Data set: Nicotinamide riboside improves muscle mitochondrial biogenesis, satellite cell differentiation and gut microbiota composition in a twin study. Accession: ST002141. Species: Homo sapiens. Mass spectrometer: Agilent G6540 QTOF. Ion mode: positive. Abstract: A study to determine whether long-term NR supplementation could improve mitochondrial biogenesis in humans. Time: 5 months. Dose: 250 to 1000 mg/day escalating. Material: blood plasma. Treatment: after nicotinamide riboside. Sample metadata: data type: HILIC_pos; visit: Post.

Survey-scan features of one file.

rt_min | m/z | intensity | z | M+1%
0.10 | 171.101 | 5.4e2 | - | -
0.11 | 213.145 | 8.4e2 | - | -
0.11 | 242.224 | 7.9e2 | - | -
0.11 | 155.118 | 4.6e2 | - | -
0.14 | 453.346 | 4.2e2 | - | -
0.15 | 346.131 | 4.9e2 | - | -
0.15 | 462.321 | 4.5e2 | - | -
0.16 | 143.118 | 1.2e3 | - | -
0.16 | 202.179 | 4.0e2 | - | -
0.17 | 193.143 | 8.8e2 | - | -
0.17 | 97.968 | 4.2e2 | - | -
0.17 | 153.099 | 4.1e2 | - | -
0.18 | 421.349 | 5.1e2 | - | -
0.18 | 224.128 | 4.8e2 | - | -
0.18 | 629.502 | 4.2e2 | - | -
0.19 | 363.309 | 8.2e2 | - | -
0.19 | 300.201 | 7.7e2 | - | -
0.19 | 542.425 | 4.4e2 | - | -
0.19 | 125.070 | 4.1e2 | - | -
0.20 | 572.460 | 4.3e2 | - | -
0.20 | 152.101 | 4.0e2 | - | -
0.21 | 366.322 | 4.0e2 | - | -
0.22 | 199.129 | 1.2e3 | - | -
0.22 | 289.293 | 6.6e2 | - | -
0.22 | 319.283 | 5.4e2 | - | -
0.22 | 364.143 | 5.0e2 | - | -
0.22 | 528.409 | 4.5e2 | - | -
0.22 | 354.338 | 4.0e2 | - | -
0.23 | 277.199 | 5.5e2 | - | -
0.23 | 716.549 | 4.6e2 | - | -
0.23 | 426.365 | 4.1e2 | - | -
0.24 | 316.321 | 9.7e2 | - | -
0.24 | 454.377 | 9.3e2 | - | -
0.24 | 213.142 | 8.4e2 | - | -
0.24 | 300.204 | 5.0e2 | - | -
0.24 | 300.289 | 4.0e2 | - | -
0.25 | 208.169 | 5.6e2 | - | -
0.25 | 210.160 | 5.6e2 | - | -
0.25 | 172.098 | 5.2e2 | - | -
0.26 | 239.147 | 1.2e3 | - | -
0.26 | 283.176 | 7.0e2 | - | -
0.26 | 126.110 | 6.7e2 | - | -
0.26 | 115.087 | 5.0e2 | - | -
0.27 | 223.986 | 8.0e2 | - | -
0.27 | 256.263 | 7.2e2 | - | -
0.27 | 223.216 | 5.1e2 | - | -
0.28 | 107.070 | 6.1e2 | - | -
0.28 | 429.341 | 4.4e2 | - | -
0.28 | 123.055 | 4.3e2 | - | -
0.29 | 243.208 | 7.4e2 | - | -
0.29 | 141.101 | 6.0e2 | - | -
0.29 | 382.375 | 5.2e2 | - | -
0.29 | 198.158 | 5.0e2 | - | -
0.30 | 157.134 | 8.7e2 | - | -
0.30 | 356.076 | 5.0e2 | - | -
0.30 | 245.194 | 4.9e2 | - | -
0.30 | 347.313 | 4.6e2 | - | -
0.31 | 309.298 | 8.2e2 | - | -
0.31 | 369.347 | 5.3e2 | - | -
0.31 | 183.988 | 4.1e2 | - | -
0.32 | 334.304 | 6.5e2 | - | -
0.32 | 181.170 | 5.8e2 | - | -
0.32 | 224.133 | 5.1e2 | - | -
0.32 | 256.228 | 4.4e2 | - | -
0.33 | 223.989 | 5.7e2 | - | -
0.33 | 164.142 | 5.6e2 | - | -
0.33 | 157.170 | 4.9e2 | - | -
0.33 | 133.927 | 4.6e2 | - | -
0.33 | 256.178 | 4.6e2 | - | -
0.34 | 557.444 | 8.4e2 | - | -
0.34 | 242.220 | 7.4e2 | - | -
0.35 | 243.135 | 7.1e2 | - | -
0.35 | 214.181 | 6.2e2 | - | -
0.35 | 216.195 | 5.1e2 | - | -
0.35 | 137.070 | 4.7e2 | - | -
0.35 | 202.180 | 4.5e2 | - | -
0.35 | 453.351 | 4.2e2 | - | -
0.36 | 262.253 | 8.1e2 | - | -
0.36 | 155.117 | 6.7e2 | - | -
0.36 | 382.380 | 4.8e2 | - | -
0.36 | 235.132 | 4.3e2 | - | -
0.36 | 145.076 | 4.1e2 | - | -
0.37 | 79.989 | 8.0e2 | - | -
0.37 | 440.381 | 5.5e2 | - | -
0.37 | 97.969 | 5.4e2 | - | -
0.37 | 297.240 | 4.5e2 | - | -
0.37 | 344.228 | 4.1e2 | - | -
0.38 | 422.346 | 6.9e2 | - | -
0.38 | 365.346 | 5.9e2 | - | -
0.38 | 142.097 | 5.1e2 | - | -
0.38 | 325.199 | 4.7e2 | - | -
0.40 | 83.060 | 6.2e2 | - | -
0.40 | 167.153 | 4.4e2 | - | -
0.40 | 128.117 | 4.4e2 | - | -
0.41 | 462.325 | 4.0e2 | - | -
0.42 | 213.146 | 7.3e2 | - | -
0.42 | 234.098 | 5.0e2 | - | -
0.43 | 543.444 | 1.9e3 | - | -
0.43 | 846.754 | 1.5e3 | - | -
0.44 | 900.797 | 1.8e3 | - | -
0.44 | 588.445 | 1.5e3 | - | -
0.45 | 630.328 | 1.9e3 | - | -
0.45 | 385.346 | 1.8e3 | - | -
0.46 | 475.379 | 1.7e3 | - | -
0.46 | 497.424 | 1.6e3 | - | -
0.46 | 520.406 | 1.6e3 | - | -
0.47 | 363.310 | 2.1e3 | - | -
0.47 | 225.186 | 2.1e3 | - | -
0.47 | 491.372 | 2.1e3 | - | -
0.47 | 239.162 | 1.9e3 | - | -
0.47 | 368.244 | 1.8e3 | - | -
0.47 | 541.449 | 1.8e3 | - | -
0.47 | 209.156 | 1.6e3 | - | -
0.47 | 600.319 | 1.6e3 | - | -
0.47 | 628.502 | 1.6e3 | - | -
0.47 | 293.212 | 1.5e3 | - | -
0.47 | 300.203 | 1.4e3 | - | -
0.47 | 409.371 | 1.4e3 | - | -
0.47 | 331.191 | 1.2e3 | - | -
0.47 | 602.435 | 9.9e2 | - | -
0.48 | 333.206 | 2.1e3 | - | -
0.48 | 658.509 | 2.0e3 | - | -
0.48 | 636.356 | 1.5e3 | - | -
0.49 | 644.494 | 2.0e3 | - | -
0.49 | 200.164 | 1.9e3 | - | -
0.49 | 339.191 | 1.5e3 | - | -
0.49 | 335.222 | 1.4e3 | - | -
0.49 | 373.200 | 1.4e3 | - | -
0.49 | 702.536 | 1.0e3 | - | -
0.50 | 882.434 | 1.8e3 | - | -
0.50 | 506.261 | 1.3e3 | - | -
0.51 | 708.345 | 1.9e3 | - | -
0.51 | 638.334 | 1.7e3 | - | -
0.51 | 105.954 | 1.6e3 | - | -
0.51 | 428.338 | 1.2e3 | - | -
0.51 | 810.412 | 1.2e3 | - | -
0.51 | 333.300 | 9.0e2 | - | -
0.51 | 592.318 | 8.8e2 | - | -
0.51 | 365.342 | 7.5e2 | - | -
0.52 | 530.281 | 1.5e3 | - | -
0.52 | 206.191 | 1.4e3 | - | -
0.52 | 940.472 | 1.4e3 | - | -
0.52 | 243.287 | 1.2e3 | - | -
0.52 | 766.385 | 1.2e3 | - | -
0.52 | 636.323 | 1.1e3 | - | -
0.52 | 391.344 | 1.0e3 | - | -
0.52 | 466.231 | 8.8e2 | - | -
0.52 | 580.298 | 7.1e2 | - | -
0.52 | 709.358 | 6.7e2 | - | -
0.53 | 336.318 | 2.1e3 | - | -
0.53 | 840.422 | 1.8e3 | 1 | 31
0.53 | 754.383 | 1.7e3 | - | -
0.53 | 768.397 | 1.6e3 | - | -
0.53 | 561.289 | 1.6e3 | - | -
0.53 | 1070.539 | 1.4e3 | - | -
0.53 | 433.331 | 1.3e3 | - | -
0.53 | 696.347 | 1.2e3 | - | -
0.53 | 571.460 | 1.1e3 | - | -
0.53 | 322.285 | 1.1e3 | - | -
0.53 | 710.361 | 1.0e3 | - | -
0.53 | 883.442 | 9.4e2 | - | -
0.53 | 351.330 | 8.5e2 | - | -
0.53 | 245.194 | 8.3e2 | - | -
0.53 | 157.134 | 7.4e2 | - | -
0.53 | 380.192 | 6.3e2 | - | -
0.54 | 796.395 | 2.1e3 | 1 | 43
0.54 | 898.462 | 1.8e3 | 1 | 51
0.54 | 357.208 | 1.8e3 | - | -
0.54 | 1012.497 | 1.7e3 | 1 | 40
0.54 | 968.468 | 1.7e3 | - | -
0.54 | 285.123 | 1.7e3 | - | -
0.54 | 884.444 | 1.5e3 | - | -
0.54 | 256.263 | 1.5e3 | - | -
0.54 | 148.112 | 1.2e3 | - | -
0.54 | 1200.597 | 1.1e3 | - | -
0.54 | 1142.558 | 1.0e3 | - | -
0.54 | 337.144 | 8.3e2 | - | -
0.54 | 386.256 | 8.1e2 | - | -
0.54 | 731.362 | 7.5e2 | - | -
0.54 | 208.168 | 5.8e2 | - | -
0.55 | 926.458 | 2.1e3 | 1 | 56
0.55 | 970.485 | 1.9e3 | - | -
0.55 | 257.222 | 1.9e3 | - | -
0.55 | 226.159 | 1.9e3 | - | -
0.55 | 1028.524 | 1.7e3 | - | -
0.55 | 489.234 | 1.6e3 | - | -
0.55 | 1014.509 | 1.4e3 | 1 | 63
0.55 | 1158.588 | 1.4e3 | 1 | 63
0.55 | 1056.520 | 1.2e3 | 1 | 61
0.55 | 178.087 | 1.2e3 | - | -
0.55 | 826.409 | 1.1e3 | - | -
0.55 | 391.283 | 1.1e3 | - | -
0.55 | 168.102 | 1.1e3 | - | -
0.55 | 1026.510 | 1.0e3 | - | -
0.55 | 385.351 | 8.1e2 | - | -
0.55 | 854.432 | 7.2e2 | - | -
0.55 | 1316.645 | 6.6e2 | - | -
0.55 | 589.297 | 5.8e2 | - | -
0.56 | 712.344 | 1.7e3 | - | -
0.56 | 199.129 | 1.2e3 | - | -
